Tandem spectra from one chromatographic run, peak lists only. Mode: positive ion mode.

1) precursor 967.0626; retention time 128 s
(107.0878 8%) (239.2279 7%) (245.1549 8%) (299.1982 7%) (346.8308 8%)
(450.7791 7%) (452.0292 9%) (459.0251 9%) (594.7336 8%) (627.2280 7%)
(644.0312 8%) (659.4324 10%) (686.7898 7%) (756.2732 7%) (764.1819 8%)
(782.4062 8%) (799.7938 10%) (848.8641 8%) (889.2362 7%) (891.5969 8%)
(922.0042 100%) (923.0143 29%)

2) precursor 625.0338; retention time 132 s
(393.9687 4%) (475.9922 4%) (477.9872 5%) (540.0049 13%) (541.0068 4%)
(558.0141 5%) (622.0287 100%) (623.0305 32%)

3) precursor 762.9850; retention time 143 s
(140.0697 18%) (141.1091 17%) (381.7441 14%) (417.3277 14%) (455.9853 23%)
(512.4213 14%) (514.4392 14%) (521.2832 14%) (544.0136 14%) (562.1277 18%)
(590.0167 15%) (594.3654 17%) (602.0275 20%) (622.0172 28%) (677.9646 20%)
(695.9679 100%) (721.9487 31%) (722.9641 19%) (737.9695 15%) (739.9582 40%)
(740.9572 30%) (760.2200 15%)

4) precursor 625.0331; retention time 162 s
(331.9541 3%) (393.9680 6%) (413.9763 3%) (455.9860 4%) (475.9914 5%)
(477.9878 6%) (540.0048 15%) (541.0076 4%) (558.0153 5%) (622.0285 100%)
(623.0307 35%)

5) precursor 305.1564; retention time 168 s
(108.0548 11%) (109.0967 9%) (115.0495 8%) (121.1013 7%) (135.0828 9%)
(155.0849 10%) (160.0829 8%) (174.0938 8%) (177.0199 8%) (177.9733 11%)
(178.9611 8%) (192.8655 8%) (209.0510 8%) (219.9735 9%) (220.9297 8%)
(222.1013 9%) (223.0176 8%) (227.8754 9%) (233.9114 8%) (259.1079 8%)
(284.0799 11%) (305.1574 100%)

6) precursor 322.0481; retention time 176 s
(153.9816 9%) (186.0063 11%) (197.9741 5%) (201.0176 7%) (215.0352 21%)
(215.9847 9%) (216.0184 5%) (227.9851 20%) (230.0008 15%) (230.9863 5%)
(245.9955 40%) (246.9996 4%) (248.0107 16%) (260.0109 75%) (261.0059 6%)
(278.0215 95%) (279.0265 4%) (290.0209 75%) (291.0234 7%) (308.0320 100%)
(309.0370 8%) (322.0468 54%)

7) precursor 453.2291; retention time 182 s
(86.0571 10%) (154.9389 9%) (159.0824 9%) (177.1019 9%) (205.8470 11%)
(210.9031 10%) (214.1399 10%) (214.9289 9%) (256.8984 10%) (286.1374 10%)
(311.0239 11%) (313.0323 10%) (315.1566 9%) (331.2148 12%) (332.9390 10%)
(341.2357 12%) (359.2584 9%) (409.1733 15%) (433.1926 10%) (435.2186 78%)
(436.2232 23%) (453.2276 100%)

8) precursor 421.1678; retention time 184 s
(88.0452 5%) (106.0413 4%) (121.0728 5%) (191.0615 5%) (207.0582 4%)
(258.1776 4%) (270.9428 4%) (274.9361 5%) (295.1940 7%) (305.1593 9%)
(314.2045 6%) (319.1394 5%) (332.0545 4%) (339.2000 10%) (357.2094 4%)
(363.1622 49%) (364.1607 11%) (373.2092 4%) (375.2191 5%) (376.2684 4%)
(393.2360 4%) (421.1676 100%)

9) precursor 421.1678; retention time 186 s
(130.0909 4%) (143.9831 4%) (161.8053 4%) (175.9767 4%) (202.1099 9%)
(203.1156 4%) (217.0849 4%) (246.9242 4%) (294.1176 4%) (295.1973 4%)
(301.1254 4%) (305.1576 4%) (313.2034 10%) (321.9933 4%) (331.2159 13%)
(332.2169 4%) (357.2039 7%) (363.1620 53%) (364.1674 6%) (375.2163 5%)
(377.1596 4%) (421.1675 100%)

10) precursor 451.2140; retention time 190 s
(123.0891 3%) (150.8955 3%) (212.9432 4%) (250.9122 3%) (253.1496 3%)
(277.2666 3%) (281.1827 3%) (283.0858 3%) (303.1456 3%) (309.0255 4%)
(323.2217 5%) (328.0786 3%) (330.9583 3%) (331.2137 3%) (350.1671 3%)
(393.2090 28%) (394.2086 8%) (394.2617 4%) (395.2254 4%) (407.1816 3%)
(435.2221 5%) (451.2141 100%)

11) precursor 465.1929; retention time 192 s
(155.9899 2%) (158.0523 2%) (162.8995 2%) (183.9846 2%) (206.9182 2%)
(207.0354 3%) (236.0627 2%) (250.9374 4%) (280.7993 2%) (282.8451 2%)
(320.0169 2%) (339.0714 2%) (339.7525 2%) (343.2458 2%) (349.1803 10%)
(366.3711 2%) (379.1234 2%) (390.0695 2%) (407.1879 36%) (408.1883 7%)
(427.3772 2%) (465.1941 100%)

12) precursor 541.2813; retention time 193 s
(87.0465 7%) (95.0140 6%) (105.0183 7%) (223.1157 6%) (226.1007 6%)
(251.0774 8%) (277.0283 7%) (277.0914 14%) (387.0446 6%) (424.4703 12%)
(453.1953 8%) (455.9940 6%) (480.4793 7%) (481.2681 6%) (497.2299 33%)
(498.2317 11%) (498.4903 10%) (498.5409 7%) (523.2693 30%) (524.2722 13%)
(525.2786 6%) (541.2833 100%)

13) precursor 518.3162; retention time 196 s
(89.0610 68%) (98.9881 62%) (103.0385 100%) (133.0941 52%) (165.0938 55%)
(177.9998 54%) (192.0961 55%) (209.1602 61%) (291.2135 57%) (313.2090 56%)
(318.8906 56%) (321.2021 55%) (331.0267 55%) (338.1459 54%) (368.9896 56%)
(378.0868 73%) (392.8578 56%) (413.9845 56%) (440.0943 65%) (445.5279 55%)
(472.0635 53%) (493.8959 56%)

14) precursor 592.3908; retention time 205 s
(156.0115 7%) (285.0179 3%) (307.0026 100%) (308.0054 18%) (308.9994 35%)
(310.0017 3%) (325.0128 4%) (378.9975 4%)

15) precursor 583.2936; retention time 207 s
(92.0498 4%) (101.0577 6%) (106.0497 3%) (108.0591 4%) (130.0163 3%)
(156.0104 5%) (157.8226 3%) (172.0974 5%) (186.1074 3%) (285.0217 5%)
(307.0060 3%) (340.9778 4%) (342.9704 4%) (358.9853 5%) (376.9956 4%)
(438.9572 4%) (476.0031 6%) (525.2900 12%) (526.3021 4%) (558.0123 9%)
(567.2998 5%) (583.2935 100%)

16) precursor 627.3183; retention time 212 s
(130.0841 12%) (164.9840 11%) (171.9576 11%) (172.0931 15%) (185.1295 11%)
(185.9526 13%) (224.9245 11%) (254.0931 12%) (267.9352 11%) (296.2863 15%)
(307.1622 14%) (320.8281 11%) (338.1056 12%) (373.0173 11%) (423.9731 11%)
(477.9956 15%) (542.0085 14%) (569.3020 14%) (623.0286 12%) (624.0314 83%)
(625.0320 24%) (627.3166 100%)

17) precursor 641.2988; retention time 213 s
(97.9899 5%) (172.0958 9%) (172.1140 4%) (192.9890 5%) (233.0670 5%)
(275.9309 4%) (288.0337 5%) (359.2530 5%) (417.8925 5%) (455.9859 5%)
(497.4275 5%) (503.7918 5%) (524.5107 5%) (540.3897 5%) (562.3071 6%)
(582.0135 7%) (583.2885 18%) (583.4255 5%) (584.2981 6%) (602.0228 9%)
(618.9719 5%) (641.2986 100%)

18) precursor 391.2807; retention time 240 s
(83.0268 11%) (83.0468 15%) (98.9762 15%) (115.9582 14%) (140.0674 12%)
(149.0234 100%) (150.0250 11%) (229.0874 13%) (230.1356 12%) (249.1017 12%)
(262.9940 11%) (276.9773 12%) (278.1163 12%) (307.1413 19%) (307.9884 14%)
(309.1093 12%) (320.9883 13%) (323.1823 11%) (326.0079 15%) (347.1898 13%)
(379.0265 11%) (389.2447 16%)

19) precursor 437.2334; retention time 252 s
(103.0033 16%) (140.0627 15%) (167.0278 15%) (177.0543 16%) (181.0847 17%)
(201.0163 16%) (202.9486 18%) (204.0347 15%) (204.9329 16%) (213.0448 16%)
(228.9342 15%) (235.8765 21%) (248.0707 15%) (265.0224 16%) (267.1755 16%)
(341.0215 15%) (366.3863 17%) (393.0629 14%) (399.2467 17%) (402.2072 15%)
(413.2125 16%) (437.2341 100%)

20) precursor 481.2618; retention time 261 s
(85.0129 11%) (140.0650 12%) (143.9951 12%) (189.1376 11%) (215.0630 10%)
(232.9268 11%) (247.0823 11%) (254.1000 11%) (275.0829 13%) (286.1845 11%)
(292.0112 10%) (308.0896 13%) (313.2022 16%) (337.8644 12%) (349.2303 11%)
(378.3225 13%) (403.0526 11%) (403.1523 13%) (407.0692 11%) (442.7922 11%)
(454.7680 11%) (481.2614 100%)

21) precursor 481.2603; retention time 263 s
(101.0556 11%) (101.9508 10%) (169.9667 13%) (172.0984 13%) (172.9509 9%)
(173.9706 17%) (186.1121 10%) (192.1071 10%) (222.9133 10%) (226.1094 10%)
(262.1457 10%) (295.1891 12%) (300.1998 10%) (319.1889 10%) (329.9391 10%)
(345.1008 14%) (388.9004 11%) (399.0798 11%) (417.1493 10%) (440.1777 10%)
(455.3788 10%) (481.2615 100%)

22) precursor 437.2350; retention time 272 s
(84.0862 14%) (141.9605 12%) (172.1002 18%) (183.1416 15%) (204.0261 12%)
(212.0999 12%) (222.0036 13%) (230.8872 12%) (252.9061 16%) (276.9324 14%)
(291.1285 13%) (309.0639 13%) (315.0191 15%) (320.8531 13%) (321.2093 12%)
(330.1305 12%) (337.9997 12%) (339.1226 13%) (339.8734 12%) (358.2139 13%)
(415.0327 12%) (437.2337 100%)

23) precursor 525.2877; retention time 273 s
(84.9598 12%) (95.0082 15%) (135.9853 10%) (167.0098 13%) (169.0144 10%)
(185.0944 11%) (256.2553 10%) (267.0490 10%) (279.1199 10%) (283.0858 11%)
(294.1756 10%) (299.9243 13%) (313.2093 10%) (313.9405 10%) (335.1906 10%)
(382.0046 15%) (397.0770 10%) (441.1208 15%) (443.1537 13%) (459.1551 11%)
(520.1948 11%) (525.2882 100%)

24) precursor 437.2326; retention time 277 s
(149.0295 12%) (152.9436 11%) (172.1139 12%) (175.0655 12%) (215.0921 11%)
(222.8662 10%) (263.1068 10%) (267.2630 11%) (268.9440 14%) (274.9148 10%)
(300.1411 11%) (306.9845 11%) (327.2149 12%) (327.2508 10%) (328.2008 10%)
(330.8747 13%) (331.2328 13%) (336.0254 11%) (350.8740 14%) (357.0221 10%)
(434.8573 11%) (437.2325 100%)

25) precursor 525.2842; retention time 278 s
(101.0556 9%) (149.0284 9%) (199.0678 9%) (201.8823 12%) (213.0794 9%)
(255.0950 9%) (255.1300 10%) (256.0261 11%) (266.0101 9%) (269.1349 10%)
(283.1325 10%) (314.2115 9%) (319.8176 9%) (332.2139 10%) (341.2378 9%)
(354.0311 10%) (363.1326 9%) (372.9174 10%) (387.7173 8%) (462.8021 8%)
(478.1638 10%) (525.2855 100%)

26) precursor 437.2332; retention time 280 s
(128.9801 11%) (207.0240 12%) (236.9033 11%) (239.8865 13%) (249.3089 13%)
(252.0974 11%) (255.9213 12%) (281.1060 14%) (289.9869 11%) (291.1253 19%)
(295.9101 11%) (301.8964 13%) (313.2167 12%) (320.8210 14%) (326.9777 11%)
(327.2833 12%) (337.9449 13%) (344.9013 11%) (355.2155 11%) (363.2805 11%)
(409.0689 11%) (437.2336 100%)

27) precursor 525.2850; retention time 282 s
(109.0282 14%) (172.0970 14%) (175.0419 9%) (194.0876 11%) (214.9290 10%)
(219.1783 10%) (225.0826 9%) (229.1055 10%) (269.9313 9%) (297.3720 10%)
(312.9761 10%) (324.9142 10%) (332.2938 11%) (340.3866 10%) (345.9691 11%)
(413.0225 10%) (429.0677 14%) (451.9536 10%) (467.1271 10%) (472.0635 10%)
(479.1817 12%) (525.2859 100%)

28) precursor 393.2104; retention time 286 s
(149.0221 100%) (150.0242 18%) (168.9989 13%) (171.0881 12%) (175.0051 12%)
(204.0517 13%) (227.1600 15%) (241.1227 14%) (247.9361 16%) (258.9832 13%)
(267.1592 14%) (292.9121 14%) (296.9471 12%) (298.9715 25%) (307.1332 14%)
(309.1548 15%) (329.1776 29%) (331.9569 19%) (334.2534 13%) (335.1225 13%)
(341.2564 16%) (393.2085 56%)

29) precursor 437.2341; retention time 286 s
(80.0011 10%) (86.0572 10%) (151.1423 12%) (158.9132 10%) (159.9824 9%)
(163.0241 10%) (172.0969 10%) (178.0450 10%) (197.0817 9%) (200.9994 10%)
(201.0501 11%) (226.8756 10%) (249.1364 9%) (265.1519 9%) (268.1674 9%)
(325.3983 11%) (326.1804 9%) (331.0088 9%) (351.0941 10%) (421.8232 10%)
(435.1847 10%) (437.2348 100%)

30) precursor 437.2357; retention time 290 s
(97.9682 13%) (149.0163 9%) (158.9225 9%) (166.0094 9%) (172.0958 12%)
(215.0772 9%) (220.9327 9%) (229.0785 9%) (250.9361 10%) (299.0918 10%)
(304.9576 9%) (313.2048 17%) (321.2057 9%) (322.6573 9%) (328.1074 10%)
(338.9213 9%) (350.9487 10%) (364.9190 9%) (366.9496 11%) (380.8981 10%)
(398.0202 10%) (437.2326 100%)

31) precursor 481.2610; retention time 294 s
(94.0323 9%) (130.0888 9%) (131.0041 10%) (172.0988 9%) (174.0992 9%)
(179.0118 8%) (213.1087 9%) (219.0460 8%) (226.0441 9%) (226.9595 10%)
(288.9319 8%) (295.2063 10%) (330.8715 8%) (331.2101 16%) (332.9066 8%)
(333.0154 9%) (333.9447 8%) (365.8464 8%) (373.0791 10%) (392.8581 9%)
(393.9976 9%) (481.2609 100%)

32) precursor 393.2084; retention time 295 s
(105.0103 17%) (120.9745 13%) (142.9984 13%) (149.0224 72%) (153.0446 16%)
(156.0768 13%) (173.0412 13%) (180.0505 13%) (183.9766 15%) (191.0233 13%)
(204.0262 14%) (247.0106 13%) (280.9762 13%) (290.9017 14%) (309.1527 22%)
(311.1771 21%) (327.9960 13%) (329.1754 21%) (331.2404 14%) (346.9498 14%)
(347.1843 15%) (393.2072 100%)

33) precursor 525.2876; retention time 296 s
(100.0789 15%) (166.9559 14%) (171.1142 11%) (171.9759 16%) (172.0965 16%)
(174.0178 11%) (191.9282 11%) (204.0773 13%) (204.9671 12%) (215.9152 14%)
(232.9245 11%) (243.0930 11%) (257.1057 12%) (314.9487 12%) (327.1649 14%)
(334.9153 12%) (341.2400 12%) (361.8878 13%) (368.1006 12%) (382.9261 15%)
(449.0553 13%) (525.2888 100%)

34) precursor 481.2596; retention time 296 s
(140.9983 18%) (175.9848 9%) (186.1182 9%) (221.0392 9%) (236.1086 11%)
(240.9037 10%) (265.1390 11%) (283.1629 10%) (290.1100 9%) (294.9673 9%)
(301.8243 10%) (305.0792 11%) (309.8998 10%) (315.8242 12%) (316.9981 9%)
(323.2244 10%) (349.2306 11%) (396.3803 9%) (396.9385 9%) (403.0489 10%)
(417.1089 9%) (481.2604 100%)

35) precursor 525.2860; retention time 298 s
(89.0610 14%) (146.0009 11%) (152.0772 12%) (180.9745 9%) (212.0565 10%)
(255.0095 10%) (272.1304 9%) (281.0727 10%) (295.1891 10%) (318.9297 9%)
(331.2192 9%) (336.9043 11%) (386.9467 10%) (399.0361 15%) (404.0270 11%)
(408.9122 11%) (427.0115 12%) (438.8650 12%) (445.0161 12%) (447.0144 11%)
(452.8203 11%) (525.2881 100%)

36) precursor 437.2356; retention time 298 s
(98.9743 12%) (123.1178 10%) (124.0769 15%) (141.1021 10%) (192.9456 10%)
(203.0845 11%) (226.0439 10%) (237.7393 9%) (247.8516 10%) (252.0028 11%)
(254.1024 11%) (289.0703 9%) (308.9556 11%) (310.1606 10%) (311.1081 10%)
(313.2013 16%) (331.2003 11%) (337.1999 10%) (342.2522 10%) (369.1670 9%)
(397.2592 12%) (437.2331 100%)

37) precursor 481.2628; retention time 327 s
(80.9123 8%) (172.0964 17%) (180.0612 9%) (186.1073 8%) (215.9736 10%)
(220.9742 9%) (221.9415 9%) (250.1572 9%) (267.9462 8%) (269.1090 8%)
(279.0901 8%) (280.8829 9%) (289.1341 9%) (295.1190 9%) (309.0676 9%)
(318.2415 8%) (319.1251 8%) (341.2455 8%) (342.8373 8%) (381.0807 9%)
(410.8723 8%) (481.2582 100%)

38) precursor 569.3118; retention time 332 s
(82.9436 12%) (206.9296 13%) (214.1371 13%) (229.1173 12%) (249.1112 14%)
(291.9467 14%) (313.9686 12%) (341.2248 12%) (376.0989 12%) (379.0034 12%)
(379.8708 13%) (403.3760 12%) (415.2311 13%) (427.4183 17%) (427.9650 13%)
(439.2107 14%) (446.6984 13%) (471.4764 12%) (471.5325 12%) (483.0316 13%)
(529.2468 14%) (569.3118 100%)

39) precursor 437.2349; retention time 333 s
(98.9762 12%) (167.9230 11%) (172.0946 10%) (189.0092 10%) (197.1767 13%)
(216.9709 10%) (237.9693 11%) (240.9160 11%) (243.1301 12%) (247.0074 10%)
(249.1113 10%) (251.1286 11%) (254.8984 10%) (276.9258 10%) (324.9824 13%)
(331.2135 16%) (341.2344 10%) (354.8934 11%) (380.0336 10%) (399.1911 10%)
(422.9670 10%) (437.2365 100%)

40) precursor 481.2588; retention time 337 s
(101.0557 8%) (145.0179 8%) (172.0962 8%) (227.0523 8%) (234.9311 9%)
(249.1019 9%) (282.8987 9%) (288.9657 8%) (290.9255 9%) (291.0868 8%)
(293.1675 9%) (305.1556 10%) (327.8412 8%) (341.1574 9%) (362.9398 13%)
(372.0738 8%) (406.0592 8%) (410.0347 9%) (439.1118 8%) (479.2081 9%)
(479.2404 8%) (481.2590 100%)

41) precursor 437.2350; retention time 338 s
(120.9942 8%) (121.1057 8%) (135.0459 9%) (167.0818 9%) (167.1127 8%)
(173.9969 9%) (178.0052 9%) (186.9978 8%) (203.0506 8%) (205.1464 8%)
(209.1172 9%) (222.9240 8%) (223.0920 8%) (313.1944 13%) (323.2218 9%)
(325.0972 9%) (329.1490 8%) (331.2194 22%) (354.6863 10%) (365.0645 9%)
(433.0630 8%) (437.2352 100%)

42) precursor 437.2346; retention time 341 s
(112.9906 8%) (117.0711 12%) (149.0268 8%) (165.1272 8%) (181.0227 10%)
(181.0414 8%) (196.0561 8%) (223.1335 9%) (267.0943 8%) (278.2638 8%)
(279.0403 8%) (285.1532 10%) (289.1988 8%) (309.1479 8%) (310.0677 9%)
(311.1573 11%) (324.2339 9%) (331.2185 13%) (345.2312 11%) (389.0024 8%)
(393.2915 8%) (437.2354 100%)

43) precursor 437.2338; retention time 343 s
(107.0838 8%) (113.9687 9%) (147.9626 8%) (151.0103 8%) (158.1048 10%)
(171.0127 10%) (174.9420 9%) (198.1323 10%) (203.0251 9%) (212.0496 9%)
(231.1017 8%) (241.1073 9%) (248.0457 10%) (271.1181 8%) (274.9347 8%)
(311.0801 8%) (331.2060 10%) (382.9065 8%) (384.1950 9%) (396.2971 9%)
(407.0863 10%) (437.2352 100%)

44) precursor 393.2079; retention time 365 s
(87.0428 15%) (115.9596 13%) (149.0222 67%) (150.0252 21%) (160.0831 12%)
(163.0722 12%) (177.9734 15%) (178.1776 15%) (199.0204 13%) (206.0927 12%)
(239.2006 12%) (249.9874 14%) (259.8830 12%) (288.0001 12%) (297.9902 14%)
(301.0719 12%) (320.1806 15%) (327.9203 13%) (334.9371 13%) (351.9655 12%)
(376.9399 12%) (393.2068 100%)

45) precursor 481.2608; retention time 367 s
(98.9743 7%) (158.0848 11%) (172.0974 18%) (222.0067 6%) (240.1022 7%)
(249.1601 10%) (254.0983 16%) (265.1358 8%) (282.0768 9%) (295.1842 8%)
(296.0128 7%) (306.8664 6%) (313.2174 9%) (314.2083 7%) (333.1678 6%)
(338.9068 7%) (343.2092 8%) (355.1582 7%) (355.4129 7%) (359.2485 6%)
(370.8818 8%) (481.2632 100%)

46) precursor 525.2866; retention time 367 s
(93.0710 9%) (142.0174 8%) (159.1237 7%) (186.9487 9%) (194.2124 8%)
(199.1578 8%) (212.0894 10%) (275.1656 7%) (276.9225 8%) (290.0920 8%)
(293.1334 8%) (300.1620 7%) (308.1387 8%) (360.0976 9%) (365.1129 8%)
(381.0341 7%) (389.0417 8%) (395.9649 8%) (437.2344 9%) (439.0818 9%)
(467.2519 10%) (525.2875 100%)

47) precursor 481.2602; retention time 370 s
(172.0944 20%) (183.0071 7%) (211.9957 7%) (236.8910 6%) (242.0712 7%)
(246.9729 6%) (247.0448 6%) (249.1171 7%) (254.0997 7%) (273.8845 7%)
(283.0824 6%) (335.1222 7%) (338.0325 7%) (352.1413 7%) (354.2183 7%)
(359.2680 6%) (390.7999 7%) (394.4590 6%) (401.2986 10%) (402.8611 6%)
(461.4284 6%) (481.2620 100%)

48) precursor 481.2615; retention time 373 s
(113.0223 10%) (127.9910 11%) (130.0910 11%) (158.0748 11%) (164.9304 11%)
(172.0978 13%) (173.0999 14%) (176.0401 11%) (186.1129 12%) (194.0710 13%)
(199.0623 11%) (208.0491 11%) (216.9562 10%) (239.1574 11%) (260.0463 10%)
(261.1180 13%) (264.2108 12%) (272.9081 11%) (276.9720 10%) (337.1013 12%)
(373.0558 12%) (481.2625 100%)

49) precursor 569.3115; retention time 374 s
(83.0866 14%) (164.9202 18%) (172.0950 22%) (172.8790 11%) (210.1244 11%)
(226.0977 12%) (249.1394 12%) (255.9435 14%) (272.7111 14%) (276.7273 11%)
(291.0168 13%) (311.1922 12%) (337.1013 12%) (338.1166 11%) (384.8499 14%)
(425.1431 11%) (449.2572 12%) (455.1497 12%) (459.1447 14%) (467.2259 11%)
(517.1616 12%) (569.3140 100%)

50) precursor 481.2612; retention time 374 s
(87.0439 8%) (165.0427 7%) (172.0934 15%) (194.8638 7%) (223.0681 6%)
(224.9633 7%) (228.1588 7%) (241.0825 7%) (254.0973 10%) (316.8917 8%)
(331.1859 6%) (334.2170 7%) (342.3699 8%) (367.4105 7%) (391.7712 6%)
(398.0440 8%) (415.1015 8%) (418.2746 7%) (423.0936 6%) (478.3553 7%)
(479.2905 8%) (481.2614 100%)

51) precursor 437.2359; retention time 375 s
(121.9845 11%) (127.9902 13%) (160.9720 10%) (160.9897 18%) (169.9978 11%)
(172.0973 12%) (174.0177 11%) (186.0475 10%) (186.9977 10%) (188.0948 11%)
(210.0178 10%) (212.8823 10%) (229.0724 12%) (237.1267 9%) (245.1084 13%)
(250.9342 10%) (259.3095 13%) (265.1189 11%) (314.2082 10%) (341.1609 15%)
(345.2078 10%) (437.2366 100%)

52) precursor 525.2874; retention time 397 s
(87.0428 7%) (158.0798 14%) (172.0990 11%) (174.9053 10%) (185.1188 8%)
(216.9299 8%) (244.2690 7%) (247.1449 7%) (249.0360 7%) (261.9185 7%)
(280.1504 7%) (284.1270 7%) (322.2397 7%) (334.3443 7%) (341.2182 7%)
(356.2153 8%) (360.8826 7%) (405.1346 7%) (460.9996 7%) (482.3808 7%)
(496.8338 8%) (525.2883 100%)

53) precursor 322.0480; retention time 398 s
(153.9814 7%) (183.0076 6%) (186.0083 10%) (197.9748 4%) (201.0167 5%)
(215.0350 10%) (215.9834 6%) (216.0188 4%) (218.0031 4%) (227.9853 19%)
(230.0007 16%) (230.9832 6%) (245.9957 32%) (248.0106 23%) (260.0113 74%)
(260.9987 6%) (278.0217 100%) (290.0211 67%) (291.0252 4%) (308.0322 87%)
(309.0356 7%) (322.0475 34%)

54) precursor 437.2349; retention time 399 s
(98.9822 9%) (113.9625 9%) (143.0854 10%) (174.1279 10%) (184.0439 10%)
(189.0393 10%) (199.1156 10%) (214.0411 9%) (214.0993 9%) (214.9144 11%)
(230.1508 9%) (240.1237 9%) (312.2171 10%) (323.9511 9%) (331.9460 10%)
(333.2003 9%) (344.0086 10%) (374.9818 15%) (378.9764 11%) (379.9328 9%)
(395.9529 10%) (437.2343 100%)

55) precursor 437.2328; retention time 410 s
(109.0614 13%) (172.0958 15%) (199.0932 12%) (209.0338 10%) (215.0193 13%)
(242.2846 11%) (256.1440 12%) (258.8840 11%) (266.1140 11%) (273.0986 10%)
(275.0234 11%) (290.9253 12%) (291.2305 10%) (307.2494 11%) (310.1797 12%)
(327.2182 11%) (345.2337 11%) (350.0295 10%) (357.1424 10%) (381.1536 10%)
(409.2218 11%) (437.2352 100%)

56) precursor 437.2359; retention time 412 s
(83.0849 11%) (105.9084 9%) (135.9437 7%) (170.9972 9%) (172.1046 8%)
(174.0152 9%) (184.0251 8%) (195.9365 7%) (209.1143 8%) (234.8854 8%)
(240.0775 7%) (261.1278 7%) (264.0978 7%) (271.1313 7%) (277.1773 7%)
(322.2791 7%) (326.1194 9%) (333.0880 8%) (355.1656 8%) (357.2328 8%)
(387.3694 9%) (437.2350 100%)

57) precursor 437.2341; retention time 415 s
(98.9773 12%) (141.9629 12%) (164.9330 13%) (172.0932 11%) (175.0709 13%)
(188.9628 13%) (209.1114 12%) (217.1319 11%) (230.0815 15%) (288.1586 12%)
(300.3170 12%) (330.9617 12%) (337.2328 13%) (341.2454 11%) (359.0911 11%)
(366.1999 12%) (366.9687 11%) (371.1310 19%) (383.0038 16%) (392.8146 11%)
(435.2310 11%) (437.2348 100%)

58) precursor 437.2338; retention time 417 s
(133.0894 9%) (157.0617 9%) (160.1433 12%) (160.9846 12%) (161.1334 13%)
(164.8768 11%) (166.0504 11%) (174.9893 9%) (187.1445 9%) (213.0853 9%)
(244.0483 9%) (248.1740 11%) (249.0453 9%) (296.9676 12%) (299.2155 15%)
(304.8360 9%) (319.2847 9%) (320.1555 10%) (326.1120 10%) (332.0474 9%)
(364.0992 12%) (437.2354 100%)

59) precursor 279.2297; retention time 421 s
(84.9598 17%) (95.0276 12%) (100.9897 11%) (107.0909 13%) (108.0879 12%)
(121.1013 14%) (143.0782 12%) (149.0232 100%) (149.0867 10%) (150.0252 12%)
(150.0542 12%) (156.8910 19%) (157.8849 11%) (161.9622 12%) (169.9323 11%)
(173.1273 11%) (183.0797 11%) (202.8976 11%) (205.1650 14%) (206.8854 12%)
(222.1132 10%) (254.1597 11%)

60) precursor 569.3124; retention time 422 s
(113.9986 9%) (158.0854 9%) (175.1024 8%) (214.9173 13%) (226.9466 13%)
(252.8713 10%) (258.7337 10%) (293.2102 8%) (301.9554 9%) (313.0254 8%)
(341.2113 8%) (343.0801 8%) (346.9681 8%) (396.8869 10%) (401.1952 8%)
(406.9558 9%) (426.1453 8%) (452.6553 9%) (486.0201 8%) (507.2780 9%)
(508.0617 9%) (569.3127 100%)

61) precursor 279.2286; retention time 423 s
(62.0623 9%) (84.9588 10%) (93.0729 12%) (94.0708 10%) (100.0729 9%)
(116.0024 8%) (121.0260 16%) (125.0975 10%) (132.8970 8%) (149.0219 100%)
(149.1329 10%) (150.0290 15%) (153.9558 8%) (165.8994 10%) (181.1029 8%)
(190.0218 10%) (192.8629 10%) (194.9166 10%) (201.0502 11%) (224.9813 8%)
(232.9609 9%) (251.1422 8%)

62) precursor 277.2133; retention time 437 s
(97.0575 4%) (105.0673 4%) (121.0304 13%) (149.0233 100%) (150.0264 17%)
(150.9469 4%) (156.8900 6%) (161.0553 4%) (205.0867 3%) (213.9162 3%)
(217.1877 3%)

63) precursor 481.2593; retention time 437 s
(84.9580 7%) (106.0333 6%) (109.0988 6%) (173.1065 7%) (175.1104 7%)
(186.0124 6%) (193.9161 7%) (194.8806 6%) (202.0153 6%) (203.0167 6%)
(216.8275 6%) (286.0536 6%) (292.9735 6%) (301.1427 6%) (303.7856 7%)
(319.9957 6%) (358.2291 7%) (361.2906 6%) (373.1252 6%) (404.2670 7%)
(479.2819 7%) (481.2625 100%)

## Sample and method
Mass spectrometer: maXis
This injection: run type: blank
Title: Cave Bacteria Metabolic Profiling
MassIVE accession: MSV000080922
